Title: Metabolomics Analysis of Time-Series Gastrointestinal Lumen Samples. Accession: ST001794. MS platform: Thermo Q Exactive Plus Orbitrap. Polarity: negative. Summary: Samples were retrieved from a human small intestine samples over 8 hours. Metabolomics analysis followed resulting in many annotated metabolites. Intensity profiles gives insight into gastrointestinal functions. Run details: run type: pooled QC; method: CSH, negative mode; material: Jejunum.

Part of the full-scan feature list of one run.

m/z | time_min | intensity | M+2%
321.0169 | 12.70 | 4.6e5 | -
428.0684 | 12.70 | 4.0e5 | -
471.0071 | 12.70 | 3.8e5 | -
202.9862 | 12.70 | 3.6e5 | -
262.9754 | 12.70 | 3.1e5 | -
332.0501 | 12.70 | 2.8e5 | -
170.0058 | 12.70 | 2.7e5 | -
512.9709 | 12.70 | 2.2e5 | -
240.9775 | 12.70 | 2.1e5 | -
446.9806 | 12.70 | 2.1e5 | -
319.0014 | 12.70 | 1.9e5 | -
330.9627 | 12.70 | 1.2e5 | -
316.1032 | 12.70 | 1.1e6 | -
675.0225 | 12.70 | 9.6e5 | -
446.0269 | 12.70 | 9.1e5 | -
577.0084 | 12.70 | 7.9e5 | -
362.9808 | 12.70 | 6.5e5 | -
661.0073 | 12.70 | 6.2e5 | -
485.0230 | 12.70 | 6.0e5 | -
444.9839 | 12.70 | 5.4e5 | -
366.9924 | 12.70 | 5.2e5 | -
154.9947 | 12.70 | 5.1e5 | -
448.9954 | 12.70 | 5.0e5 | -
530.9985 | 12.70 | 5.0e5 | -
481.9819 | 12.70 | 4.8e5 | -
371.0511 | 12.70 | 4.5e5 | -
526.9865 | 12.70 | 4.1e5 | -
642.9802 | 12.70 | 4.0e5 | -
399.9784 | 12.70 | 3.7e5 | -
564.9865 | 12.70 | 3.5e5 | -
218.0054 | 12.70 | 3.4e5 | -
125.0416 | 12.70 | 3.4e5 | -
201.0243 | 12.70 | 2.0e5 | -
226.0533 | 12.70 | 1.7e5 | -
646.9895 | 12.70 | 1.4e5 | -
298.1291 | 12.71 | 1.1e6 | 17
330.9990 | 12.71 | 8.8e5 | -
495.0051 | 12.71 | 8.5e5 | -
579.0035 | 12.71 | 7.0e5 | -
574.9921 | 12.71 | 6.3e5 | -
656.9956 | 12.71 | 6.0e5 | -
480.9847 | 12.71 | 5.8e5 | -
492.9895 | 12.71 | 5.6e5 | -
398.9821 | 12.71 | 5.0e5 | -
738.9984 | 12.71 | 4.9e5 | -
560.9765 | 12.71 | 3.1e5 | -
724.9827 | 12.71 | 3.1e5 | -
142.0218 | 12.71 | 2.2e5 | -
142.0155 | 12.71 | 2.1e5 | -
284.9897 | 12.71 | 1.7e5 | -
393.2949 | 12.71 | 1.2e5 | -
236.9703 | 12.72 | 9.6e5 | -
413.0021 | 12.72 | 9.1e5 | -
156.9796 | 12.72 | 8.0e5 | -
263.0118 | 12.72 | 6.4e5 | -
497.0005 | 12.72 | 6.4e5 | -
316.9773 | 12.72 | 4.9e5 | -
410.9862 | 12.72 | 4.8e5 | -
256.0822 | 12.72 | 4.7e5 | -
429.0133 | 12.72 | 4.5e5 | -
181.0081 | 12.72 | 3.6e5 | -
351.0828 | 12.72 | 2.8e5 | -
347.0105 | 12.72 | 2.7e5 | -
212.1277 | 12.72 | 1.1e6 | -
212.0147 | 12.72 | 1.0e6 | -
115.9192 | 12.72 | 9.5e5 | -
344.1344 | 12.73 | 4.9e5 | -
114.9348 | 12.73 | 4.0e5 | -
262.0203 | 12.73 | 3.5e5 | -
186.0382 | 12.73 | 2.8e5 | -
302.0878 | 12.73 | 1.7e5 | -
123.9005 | 12.74 | 2.3e5 | -
141.0517 | 12.74 | 4.8e5 | -
114.9347 | 12.75 | 3.8e5 | -
264.0157 | 12.75 | 2.1e5 | -
266.0116 | 12.75 | 1.5e5 | -
148.1117 | 12.75 | 1.3e5 | -
212.1072 | 12.75 | 1.1e5 | -
213.0217 | 12.76 | 1.3e5 | -
142.0107 | 12.78 | 1.1e5 | -
116.9330 | 12.78 | 2.6e5 | -
328.9836 | 12.78 | 2.1e5 | -
198.8960 | 12.78 | 1.5e5 | -
212.0146 | 12.79 | 8.2e5 | -
157.9693 | 12.80 | 1.9e5 | -
146.9645 | 12.80 | 6.0e5 | -
141.0101 | 12.80 | 2.4e5 | -
220.9910 | 12.81 | 1.5e5 | -
154.9460 | 12.82 | 1.0e6 | -
196.9006 | 12.83 | 1.4e5 | -
440.9480 | 12.84 | 1.6e5 | -
331.2666 | 12.84 | 1.2e5 | -
114.9348 | 12.86 | 2.5e5 | -
279.2322 | 12.86 | 1.4e5 | -
141.0191 | 12.87 | 2.2e5 | -
135.0344 | 12.88 | 1.7e5 | -
272.8826 | 12.88 | 1.3e5 | -
212.1029 | 12.90 | 1.2e5 | -
214.0647 | 12.91 | 1.5e5 | -
137.0261 | 12.92 | 1.3e5 | -
